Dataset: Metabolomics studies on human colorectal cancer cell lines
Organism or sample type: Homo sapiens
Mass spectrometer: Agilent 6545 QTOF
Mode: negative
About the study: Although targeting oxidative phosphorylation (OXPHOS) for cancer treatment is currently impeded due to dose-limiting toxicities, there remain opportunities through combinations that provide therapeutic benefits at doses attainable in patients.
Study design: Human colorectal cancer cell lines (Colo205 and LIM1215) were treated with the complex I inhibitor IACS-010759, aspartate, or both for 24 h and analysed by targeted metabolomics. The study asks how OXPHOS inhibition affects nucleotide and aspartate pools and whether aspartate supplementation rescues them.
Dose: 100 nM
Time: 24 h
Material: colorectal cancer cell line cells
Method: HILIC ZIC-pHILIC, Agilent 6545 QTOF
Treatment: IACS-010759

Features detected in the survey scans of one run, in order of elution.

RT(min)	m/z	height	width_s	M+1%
28.99	276.044	5.0e3	20	-
28.99	109.942	4.5e3	11	-
28.99	265.148	4.0e3	22	-
28.99	364.892	3.4e3	25	-
28.99	254.023	2.5e3	9	-
28.99	166.070	2.2e3	23	-
29.00	485.133	7.8e3	21	-
29.00	444.995	4.6e3	16	-
29.00	332.902	3.7e3	23	-
29.00	426.079	3.5e3	27	-
29.00	178.910	2.6e3	7	-
29.00	265.167	2.5e3	11	-
29.01	604.015	7.9e3	19	42
29.01	292.911	6.9e3	10	-
29.01	335.036	4.1e3	9	-
29.01	380.925	3.4e3	21	-
29.01	259.921	3.2e3	16	-
29.01	111.013	3.0e3	111	-
29.01	517.877	2.7e3	3	-
29.01	416.874	2.7e3	4	-
29.01	100.946	2.6e3	9	-
29.01	233.924	2.6e3	7	-
29.01	239.158	2.6e3	16	-
29.01	294.888	2.6e3	4	-
29.01	544.871	2.5e3	15	-
29.01	139.999	2.5e3	7	-
29.01	623.823	2.5e3	7	-
29.01	545.844	2.4e3	11	-
29.01	155.947	2.4e3	4	-
29.01	570.841	2.2e3	4	-
29.02	499.148	7.8e3	26	37
29.02	440.895	7.1e3	11	-
29.02	165.036	5.0e3	68	-
29.02	510.875	4.7e3	45	-
29.02	398.864	4.7e3	7	-
29.02	136.937	4.5e3	7	-
29.02	411.111	3.5e3	11	-
29.02	370.869	3.4e3	7	-
29.02	132.938	2.9e3	9	-
29.02	700.799	2.6e3	7	-
29.02	534.810	2.5e3	11	-
29.02	234.923	2.5e3	3	-
29.02	471.116	2.5e3	23	-
29.02	538.957	2.3e3	15	-
29.02	605.045	2.3e3	7	-
29.02	302.948	2.3e3	12	-
29.02	466.866	2.2e3	11	-
29.02	288.994	2.1e3	12	-
29.03	339.221	9.2e3	68	-
29.03	165.018	7.4e3	110	-
29.03	474.865	6.3e3	5	-
29.03	513.164	5.2e3	22	-
29.03	297.173	4.9e3	83	-
29.03	414.898	4.7e3	9	-
29.03	251.049	4.2e3	24	-
29.03	340.202	3.7e3	23	-
29.03	343.057	3.4e3	27	-
29.03	209.027	2.4e3	5	-
29.03	501.843	2.3e3	5	-
29.03	561.862	2.2e3	9	-
29.04	376.030	2.7e3	47	-
29.04	486.134	2.5e3	21	-
29.04	413.878	2.4e3	5	-
29.04	635.105	2.1e3	9	-
29.05	397.083	6.0e3	27	-
29.05	121.029	5.2e3	64	-
29.07	208.025	1.0e4	103	-
29.08	355.078	3.3e3	81	-
29.08	254.001	2.7e3	10	-
29.09	301.931	2.1e3	17	-
29.13	434.123	4.2e3	4	-
29.14	398.067	2.1e3	6	-
29.16	209.028	2.9e3	18	-
29.21	326.051	2.5e3	23	-
29.21	240.014	2.3e3	11	-
29.22	444.997	4.7e3	7	-
29.22	328.946	3.3e3	9	-
29.22	239.158	2.4e3	15	-
29.23	294.135	2.1e3	12	-
29.26	335.041	3.3e3	12	-
29.29	528.066	3.0e3	13	-
29.29	538.957	2.4e3	6	-
29.29	313.169	2.1e3	7	-
29.30	144.060	3.4e3	6	-
29.30	254.001	2.8e3	5	-
29.30	238.979	2.3e3	18	-
29.31	247.462	7.2e3	7	-
29.34	544.991	4.0e3	5	-
29.34	339.924	2.4e3	24	-
29.34	416.113	2.1e3	5	-
29.35	209.009	2.3e3	26	-
29.37	247.456	7.7e3	5	-
29.37	328.945	3.4e3	26	-
29.37	254.018	2.8e3	20	-
29.37	332.901	2.3e3	12	-
29.37	224.020	2.3e3	30	-
29.37	437.113	2.1e3	18	-
29.38	335.039	4.1e3	7	-
29.38	560.898	3.9e3	7	-
29.38	484.901	2.7e3	5	-
29.38	240.014	2.1e3	4	-
29.38	280.902	2.1e3	5	-
29.39	345.044	2.2e3	8	-
29.40	88.989	2.1e3	7	-
29.41	135.962	3.5e3	12	-
29.43	373.104	2.2e3	16	-
29.44	121.043	3.3e3	102	-
29.44	254.001	2.9e3	4	-
29.44	79.969	2.6e3	7	-
29.44	259.921	2.5e3	37	-
29.44	617.164	2.4e3	39	-
29.44	139.999	2.2e3	8	-
29.44	163.050	2.2e3	5	-
29.44	238.981	2.1e3	5	-
29.45	232.924	7.1e3	9	-
29.45	396.886	5.2e3	7	-
29.45	198.970	5.0e3	49	-
29.45	335.041	4.4e3	7	-
29.45	310.906	4.3e3	7	-
29.45	251.049	4.2e3	28	-
29.45	189.033	4.0e3	60	-
29.45	335.922	3.6e3	9	-
29.45	257.925	3.2e3	20	-
29.45	137.940	3.1e3	12	-
29.45	380.927	3.1e3	10	-
29.45	233.039	2.8e3	35	-
29.45	77.970	2.7e3	17	-
29.45	358.880	2.6e3	53	-
29.45	666.828	2.4e3	9	-
29.45	313.169	2.4e3	6	-
29.45	253.528	2.3e3	5	-
29.45	327.183	2.2e3	9	-
29.45	606.856	2.2e3	11	-
29.45	274.887	2.2e3	3	-
29.45	543.848	2.1e3	7	-
29.46	155.989	8.3e3	78	-
29.46	344.041	8.2e3	83	-
29.46	135.945	7.6e3	14	-
29.46	335.901	7.3e3	7	-
29.46	518.849	6.2e3	7	44
29.46	292.892	6.1e3	7	-
29.46	474.841	5.8e3	5	40
29.46	414.877	5.4e3	5	-
29.46	397.084	5.2e3	55	-
29.46	344.062	4.5e3	30	-
29.46	634.075	3.9e3	29	-
29.46	500.839	3.7e3	7	-
29.46	183.012	3.6e3	72	-
29.46	395.868	3.5e3	5	-
29.46	272.882	3.3e3	14	-
29.46	398.063	3.2e3	30	-
29.46	474.863	3.2e3	3	-
29.46	347.125	3.0e3	27	-
29.46	622.821	3.0e3	7	-
29.46	483.881	2.9e3	17	-
29.46	500.149	2.5e3	9	-
29.46	442.869	2.5e3	7	-
29.46	486.136	2.5e3	11	-
29.46	306.076	2.4e3	24	-
29.46	288.995	2.4e3	7	-
29.46	608.102	2.3e3	15	-
29.46	852.178	2.2e3	5	-
29.46	471.116	2.2e3	18	-
29.46	587.854	2.1e3	5	-
29.46	456.832	2.1e3	3	-
29.47	391.093	3.8e3	45	-
29.47	239.159	2.9e3	61	-
29.47	517.852	2.6e3	5	-
29.47	209.025	2.4e3	9	-
29.47	257.942	2.3e3	4	-
29.47	630.012	2.3e3	14	-
29.47	534.581	2.3e3	5	-
29.47	78.967	2.2e3	6	-
29.47	485.878	2.2e3	8	-
29.47	669.112	2.2e3	11	-
29.47	836.155	2.1e3	13	-
29.48	328.924	6.6e3	85	-
29.48	379.907	3.0e3	16	-
29.48	326.051	2.8e3	14	-
29.48	617.104	2.6e3	18	-
29.48	525.574	2.6e3	16	-
29.51	1171.979	2.4e3	135	-
29.52	635.094	2.1e3	5	-
29.56	436.110	6.4e3	5	-
29.56	344.062	3.5e3	3	-
29.56	135.970	2.1e3	8	-
29.57	254.001	2.5e3	6	-
29.60	250.980	3.9e3	9	-
29.61	604.141	2.3e3	5	-
29.61	280.903	2.1e3	7	-
29.65	337.926	6.0e3	3	-
29.66	434.123	4.2e3	7	-
29.66	342.048	2.4e3	6	-
29.66	293.197	2.3e3	11	-
29.66	172.986	2.2e3	14	-
29.67	245.918	2.3e3	7	-
29.69	544.846	2.2e3	9	-
29.70	373.104	2.2e3	25	-
29.72	293.178	3.9e3	32	-
29.72	347.125	2.6e3	34	-
29.72	166.070	2.6e3	57	-
29.73	344.063	3.2e3	20	-
29.73	335.036	2.3e3	4	-
29.74	250.977	4.6e3	47	-
29.75	440.896	2.3e3	5	-
29.75	280.903	2.2e3	32	-
29.76	331.001	5.9e3	19	-
29.76	430.997	2.5e3	8	-
29.78	394.998	7.6e3	25	-
29.78	560.900	4.7e3	5	-
29.78	265.149	4.2e3	34	-
29.78	379.908	2.1e3	13	-
29.79	388.991	2.2e3	30	-
29.79	328.946	2.2e3	26	-
29.79	298.913	2.2e3	45	-
29.80	708.095	2.9e3	26	-
29.80	416.112	2.7e3	25	-
29.81	295.003	2.2e3	16	-
29.82	380.999	3.6e3	13	-
29.82	376.031	2.4e3	16	-
29.83	325.205	9.4e3	8	-
29.83	716.602	2.3e3	25	-
29.83	240.998	2.2e3	10	-
29.84	189.033	3.0e3	11	-
29.84	269.012	2.8e3	39	-
29.84	312.193	2.4e3	5	-
29.88	594.963	6.5e3	97	-
29.88	342.047	2.4e3	9	-
29.89	744.953	4.6e3	133	-
29.89	527.068	2.7e3	11	-
29.90	445.976	2.2e3	11	-
29.92	335.037	2.1e3	8	-
29.93	241.965	2.1e3	7	-
29.94	608.107	2.8e3	30	-
29.94	95.992	2.2e3	8	-
29.96	265.152	3.5e3	8	-
29.96	391.096	3.2e3	5	-
29.97	594.989	2.9e3	5	-
29.98	436.110	6.6e3	9	-
29.99	238.126	2.3e3	9	-
29.99	617.101	2.3e3	24	-
30.01	394.997	7.3e3	10	-
30.01	787.182	4.7e3	85	72
30.01	343.056	2.1e3	35	-
30.02	644.985	2.1e3	11	-
30.03	268.010	6.8e3	124	-
30.03	265.148	4.2e3	14	-
30.03	189.036	2.8e3	4	-
30.03	544.847	2.2e3	16	-
30.03	437.114	2.1e3	9	-
30.05	257.929	2.5e3	5	-
30.08	648.029	2.5e3	6	-
30.09	544.992	5.8e3	7	-
30.10	799.131	2.6e3	26	-
30.10	652.114	2.4e3	5	-
30.10	259.921	2.2e3	14	-
30.11	527.068	2.6e3	5	-
30.12	560.899	5.6e3	14	-
30.14	616.064	3.2e3	28	-
30.14	189.032	2.7e3	7	-
30.14	241.965	2.3e3	46	-
30.15	406.925	2.2e3	5	-
30.18	268.029	4.0e3	126	-
30.19	256.236	2.5e3	70	-
30.19	545.968	2.1e3	19	-
30.20	245.918	2.1e3	21	-
30.22	498.978	5.8e3	5	-
30.23	247.459	5.7e3	10	-
30.24	194.922	5.5e3	8	-
30.24	416.111	3.2e3	18	-
30.25	194.906	1.0e4	9	-
30.25	116.929	6.3e3	5	-
30.25	267.180	5.6e3	5	-
30.25	93.035	5.2e3	5	-
30.25	92.996	3.2e3	5	-
30.25	234.956	2.9e3	18	-
30.25	93.047	2.9e3	3	-
30.26	295.003	1.0e4	3	-
30.26	144.060	1.0e4	5	-
30.26	267.159	9.8e3	5	30
30.26	131.006	9.2e3	4	-
30.26	245.003	8.4e3	5	-
30.26	223.188	7.2e3	5	-
30.26	195.004	6.1e3	5	-
30.26	238.996	5.9e3	4	-
30.26	170.997	5.3e3	7	-
30.26	480.970	4.4e3	53	-
30.26	322.977	4.1e3	4	-
30.26	372.973	4.0e3	3	-
30.26	272.883	3.8e3	6	-
30.26	430.997	3.6e3	28	-
30.26	188.981	3.5e3	3	-
30.26	228.991	3.2e3	3	-
30.26	171.013	2.9e3	5	-
30.26	788.941	2.5e3	3	-
30.26	422.969	2.4e3	3	-
30.26	332.926	2.3e3	14	-
30.26	308.150	2.3e3	47	-
30.26	272.980	2.2e3	3	-
30.27	638.952	1.0e4	4	-
30.27	430.973	8.2e3	14	-
30.27	339.925	6.5e3	70	-
30.27	688.949	5.9e3	6	-
30.27	380.999	5.9e3	11	-
30.27	172.990	5.4e3	6	-
30.27	268.994	3.8e3	122	-
30.27	199.007	2.7e3	5	-
30.27	530.967	2.6e3	9	-
30.27	390.983	2.5e3	3	-
30.27	66.010	2.5e3	30	-
30.27	195.906	2.3e3	6	-
30.27	197.958	2.2e3	30	-
30.27	474.965	2.1e3	3	-
30.28	604.114	5.3e3	69	-
30.28	332.903	4.7e3	16	-
30.28	128.035	3.8e3	35	-
30.28	162.956	2.5e3	10	-
30.28	96.961	2.5e3	9	-
30.28	630.015	2.3e3	8	-
30.28	264.160	2.3e3	22	-
30.29	416.089	9.1e3	70	-
30.29	440.895	9.1e3	8	-
30.29	439.876	9.0e3	7	-
30.29	132.923	8.2e3	21	-
30.29	115.934	6.5e3	18	-
30.29	79.958	6.4e3	7	-
30.29	208.042	5.8e3	39	-
30.29	397.084	5.4e3	5	-
30.29	293.177	5.3e3	24	-
30.29	451.078	5.0e3	101	-
30.29	396.888	5.0e3	6	31
30.29	156.004	4.8e3	8	-
30.29	364.893	4.3e3	26	-
30.29	137.940	4.3e3	6	-
30.29	183.012	4.2e3	13	-
30.29	132.938	4.1e3	22	-
30.29	232.943	4.0e3	5	-
30.29	310.904	3.8e3	4	-
30.29	326.050	3.7e3	15	-
30.29	708.594	3.6e3	9	-
30.29	99.926	3.4e3	18	-
30.29	233.039	3.1e3	35	-
30.29	294.134	3.0e3	62	-
30.29	362.894	3.0e3	13	-
30.29	606.856	3.0e3	33	-
30.29	398.065	3.0e3	20	-
30.29	507.563	3.0e3	12	99
30.29	335.046	2.8e3	8	-
30.29	269.013	2.7e3	36	-
30.29	253.528	2.6e3	7	-
30.29	79.969	2.6e3	9	-
30.29	139.999	2.6e3	11	-
30.29	836.156	2.6e3	51	-
30.29	472.118	2.5e3	6	-
30.29	480.995	2.4e3	12	-
30.29	513.191	2.4e3	4	-
30.29	137.955	2.3e3	3	-
30.29	669.113	2.2e3	14	-
30.29	238.127	2.2e3	17	-
30.31	339.903	1.0e4	80	-
30.31	484.879	9.9e3	11	33
30.31	335.901	8.8e3	5	-
30.31	485.134	8.2e3	7	34
30.31	258.941	8.2e3	16	-
30.31	344.042	8.2e3	20	-
30.31	251.031	8.0e3	12	-
30.31	817.145	7.6e3	26	47
30.31	297.174	7.6e3	8	-
30.31	518.851	7.6e3	5	50
30.31	499.150	7.6e3	7	38
30.31	338.901	6.9e3	5	-
30.31	232.925	6.9e3	5	-
30.31	100.934	6.4e3	20	-
30.31	326.031	6.2e3	115	-
30.31	380.927	6.1e3	9	-
30.31	154.948	6.0e3	6	-
30.31	652.086	5.9e3	95	58
30.31	670.098	5.8e3	17	58
30.31	292.892	5.8e3	5	-
30.31	329.093	5.5e3	103	-
30.31	622.824	5.4e3	6	45
30.31	474.844	5.2e3	5	-
30.31	291.160	5.1e3	8	-
30.31	604.014	5.1e3	7	41
30.31	543.850	5.0e3	8	-
30.31	342.025	4.7e3	63	-
30.31	414.877	4.7e3	5	-
30.31	257.925	4.7e3	11	-
30.31	335.923	4.5e3	6	-
30.31	513.164	4.5e3	7	-
30.31	716.605	4.4e3	10	133
30.31	616.067	4.4e3	28	-
30.31	726.107	4.2e3	11	52
30.31	411.091	4.0e3	5	-
30.31	379.931	4.0e3	18	-
30.31	666.831	3.8e3	11	-
30.31	209.029	3.7e3	5	-
30.31	517.854	3.7e3	6	-
30.31	100.946	3.6e3	18	-
30.31	617.104	3.5e3	9	57
